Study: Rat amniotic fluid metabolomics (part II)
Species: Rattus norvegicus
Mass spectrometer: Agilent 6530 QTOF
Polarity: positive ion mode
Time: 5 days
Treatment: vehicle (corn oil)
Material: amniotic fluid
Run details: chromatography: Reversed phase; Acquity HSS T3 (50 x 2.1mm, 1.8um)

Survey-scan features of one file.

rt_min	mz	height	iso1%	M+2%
4.20	296.136	5.7e3	21	-
4.20	234.079	2.5e3	-	-
4.21	182.079	3.0e3	-	-
4.23	182.080	2.6e3	-	-
4.24	143.959	2.3e3	-	-
4.28	220.119	3.8e3	-	-
4.29	143.996	2.6e3	-	-
4.30	210.044	1.2e4	12	-
4.30	251.072	4.7e3	-	-
4.30	175.034	4.5e3	-	-
4.30	215.023	4.3e3	-	-
4.30	166.081	3.1e3	-	-
4.30	281.114	2.9e3	18	-
4.31	226.016	2.0e3	-	-
4.34	158.995	2.0e3	-	-
4.35	158.117	5.2e3	-	-
4.36	146.066	2.9e3	-	-
4.37	166.086	2.4e3	-	-
4.38	129.983	2.8e3	-	-
4.40	247.086	3.9e3	-	-
4.41	247.083	4.4e3	-	-
4.44	158.994	2.0e3	-	-
4.44	225.119	3.6e3	-	-
4.45	227.176	4.9e3	18	-
4.45	97.037	3.2e3	-	-
4.46	198.046	4.5e3	-	-
4.46	320.080	3.5e3	21	-
4.48	229.155	4.8e3	15	-
4.49	129.979	3.0e3	-	-
4.49	333.695	3.8e3	49	-
4.53	129.983	3.0e3	-	-
4.54	143.997	3.1e3	-	-
4.54	248.119	3.0e3	-	-
4.57	151.036	2.1e3	-	-
4.60	185.003	2.1e3	-	-
4.61	158.003	5.4e3	-	-
4.61	185.077	2.5e3	-	-
4.62	179.069	2.5e3	-	-
4.64	186.055	2.5e3	-	-
4.65	164.071	4.6e3	13	-
4.65	170.988	2.0e3	-	-
4.69	175.034	6.4e3	-	-
4.69	189.531	2.5e3	-	-
4.69	242.065	2.2e3	-	-
4.70	251.071	8.8e3	16	-
4.70	215.023	7.0e3	-	-
4.70	226.017	3.6e3	-	-
4.70	257.036	2.4e3	-	-
4.70	273.217	2.0e3	-	-
4.71	168.013	2.2e3	-	-
4.75	181.084	2.4e3	-	-
4.75	105.034	2.1e3	-	-
4.78	129.979	3.0e3	-	-
4.79	202.048	4.0e3	-	-
4.80	166.081	2.3e3	-	-
4.82	369.214	2.2e3	-	-
4.83	261.133	6.3e3	18	-
4.84	129.984	3.0e3	-	-
4.84	130.159	2.1e3	-	-
4.87	126.984	7.2e3	-	-
4.87	143.106	2.2e3	-	-
4.88	190.050	3.0e3	-	-
4.89	184.995	2.1e3	-	-
4.92	229.064	5.5e3	-	-
4.93	143.034	2.2e3	-	-
4.94	174.054	2.3e3	-	-
4.95	110.009	4.7e3	-	-
4.97	184.999	2.1e3	-	-
4.97	140.069	2.0e3	-	-
4.98	234.134	9.5e3	-	-
4.99	142.966	4.1e3	-	-
4.99	136.544	2.4e3	-	-
4.99	256.115	4.7e3	17	-
4.99	157.060	2.1e3	-	-
5.01	281.100	8.4e3	13	-
5.01	277.134	3.7e3	-	-
5.03	129.979	3.0e3	-	-
5.04	166.086	2.9e3	-	-
5.05	197.079	2.0e3	-	-
5.06	329.111	4.7e3	25	-
5.07	85.043	1.9e3	-	-
5.07	232.117	1.9e3	-	-
5.09	143.998	3.1e3	-	-
5.10	184.992	1.9e3	-	-
5.13	127.985	2.0e3	-	-
5.14	167.014	9.9e3	-	-
5.14	259.091	3.7e3	-	-
5.15	116.028	2.0e3	-	-
5.19	182.995	3.8e3	-	-
5.20	144.008	3.1e3	-	-
5.21	151.047	2.1e3	-	-
5.23	261.135	8.5e3	23	-
5.23	211.153	3.8e3	16	-
5.23	262.134	2.3e3	-	-
5.23	223.105	2.2e3	-	-
5.23	178.131	2.1e3	-	-
5.24	923.012	2.5e3	-	-
5.26	161.072	2.3e3	-	-
5.28	274.082	2.7e3	-	-
5.29	93.055	7.1e3	8	-
5.30	273.077	4.8e3	-	-
5.31	123.056	5.4e3	-	-
5.34	97.977	2.6e3	-	-
5.36	144.007	2.6e3	-	-
5.36	143.968	2.1e3	-	-
5.36	923.004	2.0e3	30	-
5.39	170.124	2.0e3	-	-
5.40	116.037	2.0e3	-	-
5.41	181.091	4.8e3	-	-
5.42	251.057	4.8e3	-	-
5.42	171.021	2.9e3	-	-
5.44	144.004	3.0e3	-	-
5.44	185.005	2.1e3	-	-
5.44	194.125	4.2e3	-	-
5.45	129.987	3.6e3	-	-
5.48	61.012	2.5e3	-	-
5.52	86.098	3.2e3	-	-
5.52	151.039	2.2e3	-	-
5.53	143.038	1.9e3	-	-
5.58	116.074	2.6e3	-	-
5.59	197.131	8.4e3	13	-
5.60	216.065	2.8e3	-	-
5.64	143.999	3.4e3	-	-
5.64	537.254	2.2e3	85	-
5.64	281.102	2.7e3	-	-
5.64	184.997	2.1e3	-	-
5.66	72.083	1.9e3	-	-
5.69	132.103	6.8e3	10	-
5.69	537.505	2.9e3	36	-
5.69	116.030	2.2e3	-	-
5.73	118.087	3.6e3	-	-
5.76	85.044	2.0e3	-	-
5.77	334.142	7.6e3	20	-
5.88	151.037	2.2e3	-	-
5.92	184.997	2.4e3	-	-
5.99	183.077	3.4e3	-	-
5.99	305.159	6.1e3	12	-
6.02	185.000	2.0e3	-	-
6.04	263.139	2.4e3	16	-
6.05	129.982	3.7e3	-	-
6.08	85.043	2.0e3	-	-
6.13	115.960	2.0e3	-	-
6.15	243.091	2.0e3	-	-
6.19	143.034	2.2e3	-	-
6.20	149.004	2.3e3	-	-
6.20	184.996	2.0e3	-	-
6.20	170.991	2.0e3	-	-
6.26	184.998	2.3e3	-	-
6.27	162.539	6.3e3	22	-
6.28	267.079	9.7e3	-	-
6.28	142.024	2.4e3	-	-
6.31	203.139	2.4e3	-	-
6.32	178.124	2.0e3	-	-
6.33	160.134	4.8e3	15	-
6.34	184.995	2.5e3	-	-
6.35	217.039	2.3e3	-	-
6.35	116.070	2.1e3	-	-
6.35	61.009	2.0e3	-	-
6.36	385.127	3.8e3	29	-
6.36	85.043	2.2e3	-	-
6.38	171.100	2.3e3	-	-
6.42	212.118	1.9e3	-	-
6.45	233.093	4.0e3	23	-
6.46	273.085	2.3e3	-	-
6.49	129.983	4.1e3	-	-
6.49	136.043	1.9e3	-	-
6.49	185.128	2.5e3	-	-
6.52	143.998	3.6e3	-	-
6.56	158.005	5.4e3	-	-
6.58	517.516	2.4e3	96	-
6.59	517.765	3.0e3	39	-
6.59	182.566	3.5e3	-	-
6.59	116.029	2.3e3	-	-
6.60	369.132	5.8e3	23	-
6.60	329.139	3.4e3	29	-
6.60	170.990	1.9e3	-	-
6.61	155.038	3.4e3	16	-
6.61	311.130	2.0e3	-	-
6.62	59.050	2.7e3	-	-
6.63	139.112	9.2e3	-	-
6.63	259.086	5.4e3	14	-
6.64	127.558	4.8e3	-	-
6.64	118.553	2.5e3	-	-
6.65	213.105	2.1e3	-	-
6.66	263.127	2.6e3	-	-
6.68	239.064	2.0e3	-	-
6.69	239.060	2.1e3	-	-
6.70	136.041	1.9e3	-	-
6.71	183.064	3.1e3	-	-
6.71	116.069	2.2e3	-	-
6.73	184.998	2.5e3	-	-
6.73	263.091	2.2e3	-	-
6.76	215.125	3.0e3	-	-
6.79	127.986	2.6e3	-	-
6.80	116.984	2.0e3	-	-
6.80	196.096	2.2e3	-	-
6.83	246.020	3.7e3	-	-
6.88	255.127	6.3e3	21	-
6.89	115.958	1.9e3	-	-
6.90	362.219	2.4e3	-	-
